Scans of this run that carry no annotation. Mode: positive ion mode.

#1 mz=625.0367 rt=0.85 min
622.0290:100 623.0320:18 540.0063:10

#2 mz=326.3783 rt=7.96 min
326.3779:100 186.2211:22

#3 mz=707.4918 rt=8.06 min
707.4904:100 184.0732:27

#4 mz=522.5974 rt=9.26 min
522.5988:100 184.0730:23 270.3181:3

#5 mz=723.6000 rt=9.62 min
184.0724:100 723.6014:50 337.2720:16 185.0767:13 361.2676:11 186.0786:9 549.4991:9 579.5223:9 279.2698:8 392.2956:6 339.2883:6 580.5364:5

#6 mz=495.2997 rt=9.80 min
495.3007:100 270.3146:4 184.0735:3

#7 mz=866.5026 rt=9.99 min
605.5511:100 305.9808:78 606.5552:43 866.4948:41 306.9831:10 607.5563:8 267.2697:5 184.0732:5 628.2746:5 341.3040:5

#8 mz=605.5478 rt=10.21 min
184.0731:100 605.5470:37 104.1080:17 590.4626:9 425.4083:7 268.0050:7 86.0979:6 185.0775:5

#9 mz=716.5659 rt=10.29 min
184.0734:100 264.2685:22 518.4883:6 339.2909:5 577.5246:5 265.2714:5 252.2685:4

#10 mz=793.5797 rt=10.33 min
184.0733:100 605.5507:56 655.5648:30 606.5544:27 185.0763:10 656.5698:9 146.9825:8 733.5127:8 352.2834:5 607.5539:5 734.5178:4 341.3047:4

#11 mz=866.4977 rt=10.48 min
605.5513:100 305.9802:94 866.4972:51 606.5540:49 306.9806:16 607.5603:7 307.9808:6 303.9846:6

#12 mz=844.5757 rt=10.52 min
844.5821:100 268.0038:17 322.0150:17 184.0729:6 283.9987:5 604.2767:4 505.3378:4 323.0128:4 586.2538:4 117.0886:4 389.2508:3 157.1100:3 679.4687:3 737.4976:3 146.9807:3 842.8073:3 621.4070:3 842.5618:3

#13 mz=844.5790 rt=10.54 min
844.5811:100 322.0130:20 268.0026:12 184.0758:8 604.2709:5 586.2604:5 323.0153:5 283.9986:4 324.0177:4 621.4219:3 294.0219:3 679.4468:3 783.5374:3 117.0916:3 175.1353:3 656.5631:3 447.2838:3 157.1100:3

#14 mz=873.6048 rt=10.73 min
873.6014:100 599.5060:4 322.0127:4 505.3370:3 679.4732:3 737.5079:3 563.3646:3 575.4918:3 331.2105:3 561.3569:3 184.0738:2 235.1647:2 268.0018:2

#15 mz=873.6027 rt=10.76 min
873.6041:100 505.3390:5 184.0729:5 737.5052:4 563.3763:4 575.4996:4 621.4191:4

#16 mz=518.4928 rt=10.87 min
262.2518:100 184.0735:81 280.2640:25 263.2557:18 190.9027:17 250.2544:16

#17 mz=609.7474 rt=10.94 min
609.7456:100 447.2915:5 563.3773:4

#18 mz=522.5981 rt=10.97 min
522.5975:100 184.0736:14 190.9023:3 520.5835:3 270.3155:2

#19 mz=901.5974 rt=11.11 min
901.5987:100 899.1207:6 591.3698:5 708.4565:5 87.0434:4 766.5688:4 184.0742:4 475.2971:3 707.4940:3 592.3682:3 649.4120:3 833.5891:3 175.1308:3 765.5040:3 823.5518:3 832.5767:3

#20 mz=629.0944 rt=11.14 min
629.0931:100 438.7906:6

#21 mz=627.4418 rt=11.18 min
624.0341:100 625.3101:17 625.0357:17 624.3752:15 447.2942:15 389.2468:13 621.4216:12 505.3462:12 542.0150:11

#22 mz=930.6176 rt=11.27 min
930.6174:100 766.5649:8 533.3418:7 417.2515:6 475.2850:6 200.1196:5 708.4966:5 157.1234:5 707.4486:5 87.0453:4 591.3646:4 765.4982:4 881.5887:4 603.5518:4 792.5848:4 505.3369:4

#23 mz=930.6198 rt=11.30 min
930.6188:100 766.5714:9 305.9821:6 533.3285:6 707.4561:5 475.2901:4 203.1311:4 928.6404:4 146.9821:4 117.0942:4 928.1263:3 577.5254:3 165.1696:3 823.5511:3

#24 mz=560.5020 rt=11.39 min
560.5023:100 264.2720:3

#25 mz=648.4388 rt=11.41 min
648.4401:100 264.2659:3 621.4167:3 409.2721:3 586.5255:3 447.2878:3 380.2445:2 505.3374:2 351.2176:2 448.3009:2

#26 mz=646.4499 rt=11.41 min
409.2681:100 496.8271:88 447.2942:78 505.3394:78 621.4214:71 438.2953:67 389.2546:65 586.5311:60

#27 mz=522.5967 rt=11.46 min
522.5978:100 184.0736:5 270.3176:3 520.5869:1 90.9768:1 520.2407:1

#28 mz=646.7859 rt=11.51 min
409.7704:100 447.2957:98 264.2628:90 438.2788:82 563.3876:81 371.2390:72

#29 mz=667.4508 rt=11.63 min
667.4493:100 87.0461:5 651.4332:4

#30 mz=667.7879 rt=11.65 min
667.7829:100 475.2893:7 651.7683:6 651.4320:5 417.2451:5 438.2840:5 533.3326:4 81.0322:4 591.3824:4 622.0283:4 563.3922:4 452.2982:3 652.1003:3

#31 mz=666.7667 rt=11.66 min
666.7688:100 651.4263:9 409.2664:9 467.3123:9 186.1233:7 447.2903:7 652.1051:6 380.2488:6 651.7775:6 533.3354:6 539.3413:5 591.3620:5

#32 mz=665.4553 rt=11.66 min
438.2899:100 651.4339:95 496.8364:89 117.0915:86 533.3260:76 371.2295:73 409.2691:73 447.2877:73 510.3289:72 87.0432:70 417.2499:69 591.3586:69 389.2453:67 475.2924:67 563.3680:60 438.7924:59

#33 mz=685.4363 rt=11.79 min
685.4354:100 609.3979:1

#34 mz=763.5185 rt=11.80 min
101.0715:100 184.0723:42 707.4872:16 146.9803:9 102.0731:6 623.5024:5 760.5758:5 761.5877:5 708.5042:4

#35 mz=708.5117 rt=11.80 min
607.3919:100 551.3293:80 663.4532:80 495.2673:64 608.3933:40 664.4575:37 552.3352:29 496.2642:18 609.3961:10 665.4551:9 553.3306:8 439.1995:7 551.2686:5

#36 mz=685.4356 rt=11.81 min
685.4352:100

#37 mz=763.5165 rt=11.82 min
101.0709:100 184.0730:43 707.5001:17 146.9807:8 185.0767:5 708.4991:5 760.5831:4

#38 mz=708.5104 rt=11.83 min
607.3874:100 663.4519:92 551.3295:88 495.2674:59 552.3322:34 664.4519:33 608.3918:30 496.2682:26 439.2076:11 705.7958:10 609.3912:9 705.4556:6 497.2810:5

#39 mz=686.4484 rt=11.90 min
686.4471:100 671.7838:4 671.1255:4 649.4052:3 423.2631:3 533.3292:3 423.7690:3 475.2865:3 452.2749:3 670.7814:3 683.4471:3 87.0457:2 380.2396:2 510.3181:2 671.4577:2 394.2443:2 447.2897:2 359.2087:2

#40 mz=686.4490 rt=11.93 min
686.4497:100 475.2894:9 671.1113:8 452.2890:5 510.3260:5 684.4386:4 417.2541:4 87.0433:4 683.4406:4 394.2490:4 447.2988:3 649.4118:3

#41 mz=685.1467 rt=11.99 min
505.3382:100 467.3135:90 525.3424:82 554.8737:79 616.4976:77 670.7890:76 683.4410:73 510.3208:57 615.4927:55

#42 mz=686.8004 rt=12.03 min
686.7989:100 525.3474:5 496.3322:4 533.3260:4 563.3932:4 438.2886:4 447.2930:3 389.2515:3 380.2415:3 467.7990:3

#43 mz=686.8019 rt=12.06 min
686.8014:100 563.3806:4 389.2477:4 679.4698:3 215.1437:3 409.2626:3 438.2928:3 157.1027:3 525.3583:3 313.2008:3 447.2927:3 467.3153:3

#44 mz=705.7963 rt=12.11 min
705.7979:100 690.4646:8 481.3085:8 87.0453:6 452.2870:6 533.3347:6 534.3278:5 690.1317:5 691.1396:5 568.3713:4 509.3214:4

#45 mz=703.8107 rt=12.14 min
394.2480:100 591.3709:78 690.1348:74 475.2846:69 533.3301:65 481.2990:63 423.2632:59 597.3809:58 510.8282:57 87.0426:50 452.2826:48 691.1336:47 226.9489:46 417.2508:42 690.7834:40

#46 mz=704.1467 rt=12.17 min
452.2848:100 690.1318:93 475.2940:89 533.3290:71 423.2654:67 690.7996:65 394.2470:65 539.3621:62 423.2298:56 510.3349:51

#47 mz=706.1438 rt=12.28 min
706.1456:100 704.6211:11 690.1392:6 438.2770:5 452.2835:5

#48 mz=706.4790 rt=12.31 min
706.4803:100 447.2930:4 679.4586:3

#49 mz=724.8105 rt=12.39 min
724.8128:100 685.4365:27 686.4352:17 649.4125:7 510.8203:7 423.2589:7 99.0796:6

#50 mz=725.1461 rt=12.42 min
725.1418:100 685.4331:19 686.4430:10 706.4859:7 709.4783:6 510.8351:6 591.3616:6 649.4123:5 687.4407:5 710.1527:4 475.2929:4

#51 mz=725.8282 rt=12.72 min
725.8287:100 685.4387:14 686.4415:11 339.2855:8 409.2703:8 467.3053:6 423.2701:6

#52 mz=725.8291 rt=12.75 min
725.8310:100 685.4344:15 686.4421:5

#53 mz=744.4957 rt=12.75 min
184.0731:100 744.4950:54 185.0758:8 452.2809:5 510.3142:5 729.1627:4 475.2885:4 725.8423:4

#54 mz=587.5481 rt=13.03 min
587.5481:100

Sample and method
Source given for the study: food metagenome
MS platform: maXis
This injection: material: pinky mice (tail); food type: Mouse; setting: food; method: C18 RP-UHPLC, positive mode, Bruker maXis Impact; extract: ethanol
Dataset: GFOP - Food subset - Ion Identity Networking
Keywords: GFOP, Food, FoodOmics, untargeted metabolomics
MassIVE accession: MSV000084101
